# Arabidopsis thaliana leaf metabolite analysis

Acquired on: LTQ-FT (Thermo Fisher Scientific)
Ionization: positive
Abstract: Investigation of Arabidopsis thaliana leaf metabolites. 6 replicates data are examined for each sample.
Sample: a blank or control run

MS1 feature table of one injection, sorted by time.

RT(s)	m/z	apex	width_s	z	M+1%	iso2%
1606	249.206	1.7e4	13	-	-	-
1607	810.886	1.4e4	18	-	-	-
1607	235.184	9.1e3	10	-	-	-
1609	379.038	1.5e4	44	-	-	-
1609	607.265	1.1e4	10	-	-	-
1615	307.996	7.2e3	9	-	-	-
1615	1125.630	7.0e3	18	-	-	-
1615	1118.665	6.7e3	9	-	-	-
1616	236.185	5.4e3	12	-	-	-
1619	249.206	1.5e4	7	-	-	-
1620	810.889	7.5e3	5	-	-	-
1622	271.188	9.1e3	36	-	-	-
1625	1147.756	1.3e4	8	-	-	-
1627	609.264	8.6e3	21	-	-	-
1627	307.996	6.0e3	10	-	-	-
1629	249.206	1.6e4	12	-	-	-
1630	235.177	1.5e4	31	-	-	-
1631	953.425	1.3e4	6	-	-	-
1632	378.039	6.8e3	7	-	-	-
1633	1147.756	1.8e4	30	-	-	-
1633	1139.649	9.7e3	5	-	-	-
1636	311.996	1.2e4	8	-	-	-
1637	540.612	1.4e4	12	-	-	-
1637	311.001	1.1e4	26	-	-	-
1641	607.265	9.2e3	33	-	-	-
1641	611.287	8.4e3	13	-	-	-
1641	540.946	7.5e3	5	-	-	-
1642	249.206	1.9e4	15	-	-	-
1644	1140.647	6.3e3	6	-	-	-
1647	309.004	1.1e4	9	-	-	-
1647	609.264	9.2e3	22	-	-	-
1647	1118.668	7.3e3	9	-	-	-
1648	379.038	1.6e4	4	-	-	-
1648	271.188	9.1e3	35	-	-	-
1650	810.887	6.6e3	4	-	-	-
1655	810.887	8.2e3	6	-	-	-
1655	811.439	8.0e3	8	-	-	-
1655	376.031	5.6e3	6	-	-	-
1656	249.207	1.2e4	11	-	-	-
1659	236.185	8.7e3	16	-	-	-
1664	249.206	1.8e4	11	-	-	-
1675	953.433	1.3e4	9	-	-	-
1676	249.206	1.8e4	8	-	-	-
1680	379.038	1.3e4	18	-	-	-
1680	309.004	9.3e3	29	-	-	-
1681	308.003	1.3e4	18	-	-	-
1685	249.206	1.8e4	16	-	-	-
1685	540.612	7.7e3	8	-	-	-
1686	609.264	7.9e3	43	-	-	-
1692	310.000	1.3e4	15	-	-	-
1696	379.038	1.3e4	32	-	-	-
1697	540.612	1.4e4	10	-	-	-
1697	1125.628	1.3e4	8	-	-	-
1697	376.042	1.2e4	8	-	-	-
1698	311.995	2.1e4	31	-	-	-
1698	311.001	9.7e3	9	-	-	-
1701	1147.756	9.3e3	10	-	-	-
1701	378.040	9.3e3	8	-	-	-
1702	611.287	8.5e3	6	-	-	-
1702	810.888	6.6e3	20	-	-	-
1703	311.001	9.3e3	20	-	-	-
1704	249.206	1.8e4	5	-	-	-
1704	271.188	1.2e4	7	-	-	-
1706	249.206	2.0e4	4	-	-	-
1712	271.188	9.9e3	15	-	-	-
1712	810.386	8.6e3	12	-	-	-
1713	953.424	1.3e4	15	-	-	-
1715	377.041	1.3e4	11	-	-	-
1716	1147.756	1.2e4	30	-	-	-
1720	607.264	1.2e4	11	-	-	-
1720	309.993	7.0e3	11	-	-	-
1720	1125.629	6.6e3	19	-	-	-
1721	1101.643	8.3e3	6	-	-	-
1723	307.996	4.3e3	6	-	-	-
1725	376.041	1.3e4	17	-	-	-
1725	610.293	7.4e3	6	-	-	-
1726	311.995	2.0e4	44	-	-	-
1726	311.997	5.7e3	6	-	-	-
1727	1119.762	7.4e3	8	-	-	-
1727	1102.646	5.0e3	7	-	-	-
1728	1139.652	8.4e3	18	-	-	-
1732	953.430	1.2e4	12	-	-	-
1732	249.208	6.3e3	6	-	-	-
1734	249.206	1.7e4	15	-	-	-
1736	271.188	1.5e4	6	-	-	-
1741	249.206	1.5e4	6	-	-	-
1743	309.004	1.0e4	41	-	-	-
1744	249.207	9.2e3	6	-	-	-
1746	1118.667	5.8e3	8	-	-	-
1749	611.287	9.2e3	35	-	-	-
1749	1101.642	7.8e3	7	-	-	-
1752	1104.707	8.1e3	6	-	-	-
1753	376.042	1.4e4	24	-	-	-
1753	810.888	7.0e3	16	-	-	-
1753	378.028	5.8e3	18	-	-	-
1756	249.206	2.0e4	20	-	-	-
1761	271.188	9.0e3	22	-	-	-
1763	810.889	7.6e3	10	-	-	-
1763	307.996	5.0e3	8	-	-	-
1768	311.995	2.0e4	33	-	-	-
1769	611.288	7.5e3	5	-	-	-
1770	309.004	1.1e4	5	-	-	-
1770	810.387	9.9e3	28	-	-	-
1770	271.188	9.2e3	22	-	-	-
1771	953.431	1.0e4	12	-	-	-
1773	249.207	8.1e3	9	-	-	-
1776	609.263	9.1e3	35	-	-	-
1778	818.412	8.2e3	13	-	-	-
1778	376.031	7.8e3	15	-	-	-
1779	378.039	1.1e4	14	-	-	-
1782	376.041	1.3e4	6	-	-	-
1785	540.612	1.6e4	16	-	-	-
1789	378.028	7.0e3	6	-	-	-
1789	309.993	6.4e3	7	-	-	-
1790	810.887	8.8e3	17	-	-	-
1792	821.405	9.1e3	9	-	-	-
1793	1147.758	1.1e4	6	-	-	-
1796	611.288	9.4e3	10	-	-	-
1797	609.264	9.4e3	42	-	-	-
1797	376.031	6.2e3	6	-	-	-
1798	376.042	1.3e4	9	-	-	-
1799	307.996	7.9e3	34	-	-	-
1802	607.265	8.7e3	10	-	-	-
1803	1101.643	1.3e4	22	-	-	-
1803	1125.628	1.2e4	6	-	-	-
1803	309.004	9.2e3	17	-	-	-
1809	271.188	1.1e4	28	-	-	-
1811	249.206	1.7e4	15	-	-	-
1814	376.042	1.4e4	16	-	-	-
1820	810.888	7.2e3	17	-	-	-
1820	1125.630	6.1e3	11	-	-	-
1823	310.000	1.2e4	8	-	-	-
1824	1101.645	6.1e3	6	-	-	-
1828	249.207	1.9e4	4	-	-	-
1828	311.001	1.2e4	26	-	-	-
1831	818.412	9.2e3	15	-	-	-
1834	611.287	1.0e4	43	-	-	-
1835	810.387	1.1e4	25	-	-	-
1835	1118.756	9.3e3	6	-	-	-
1835	607.265	1.3e4	22	-	-	-
1837	1118.667	5.9e3	8	-	-	-
1838	1139.654	8.8e3	5	-	-	-
1840	1104.706	6.0e3	6	-	-	-
1846	378.039	1.1e4	15	-	-	-
1847	810.888	7.7e3	27	-	-	-
1848	1146.753	1.6e4	35	-	-	-
1849	249.206	1.9e4	15	-	-	-
1851	1104.709	8.9e3	6	-	-	-
1852	311.995	2.1e4	26	-	-	-
1853	376.042	1.5e4	16	-	-	-
1857	249.206	1.2e4	6	-	-	-
1857	607.265	1.1e4	12	-	-	-
1857	311.997	4.8e3	6	-	-	-
1859	540.612	1.6e4	11	3	65	-
1863	609.264	9.6e3	11	-	-	-
1866	249.206	1.7e4	14	-	-	-
1867	1140.654	6.6e3	8	-	-	-
1870	953.434	1.2e4	14	-	-	-
1870	810.888	9.6e3	24	-	-	-
1870	1101.634	7.9e3	6	-	-	-
1870	378.029	6.9e3	6	-	-	-
1870	309.004	1.2e4	49	-	-	-
1870	376.032	4.2e3	7	-	-	-
1873	540.611	2.0e4	5	-	-	-
1873	1139.653	8.1e3	7	-	-	-
1874	378.039	9.9e3	11	-	-	-
1875	821.406	1.1e4	11	-	-	-
1875	611.287	8.5e3	5	-	-	-
1878	271.188	1.2e4	41	-	-	-
1879	609.263	7.2e3	6	-	-	-
1881	249.206	1.9e4	25	-	-	-
1884	607.265	1.1e4	18	-	-	-
1886	235.183	8.4e3	13	-	-	-
1891	810.387	9.3e3	39	-	-	-
1891	1139.648	5.8e3	6	-	-	-
1897	309.993	6.2e3	10	-	-	-
1898	376.042	1.7e4	26	-	-	-
1898	1125.630	7.5e3	12	-	-	-
1899	271.188	9.5e3	27	-	-	-
1903	953.442	1.1e4	6	-	-	-
1903	376.031	7.0e3	38	-	-	-
1905	378.028	6.5e3	10	-	-	-
1907	249.206	1.6e4	11	-	-	-
1907	1101.642	1.2e4	26	-	-	-
1908	953.429	1.1e4	7	-	-	-
1908	540.946	1.0e4	4	-	-	-
1908	1104.705	8.9e3	6	-	-	-
1911	1147.756	1.3e4	46	-	-	-
1915	607.265	1.1e4	12	-	-	-
1917	810.387	1.5e4	7	-	-	-
1918	249.206	1.7e4	11	-	-	-
1926	309.004	1.3e4	9	-	-	-
1931	609.264	1.0e4	59	-	-	-
1931	1125.631	7.7e3	31	-	-	-
1934	235.184	6.4e3	6	-	-	-
1935	378.029	4.7e3	7	-	-	-
1936	249.206	1.7e4	17	-	-	-
1937	307.996	6.7e3	16	-	-	-
1938	271.188	9.8e3	31	-	-	-
1940	377.041	1.7e4	44	-	-	-
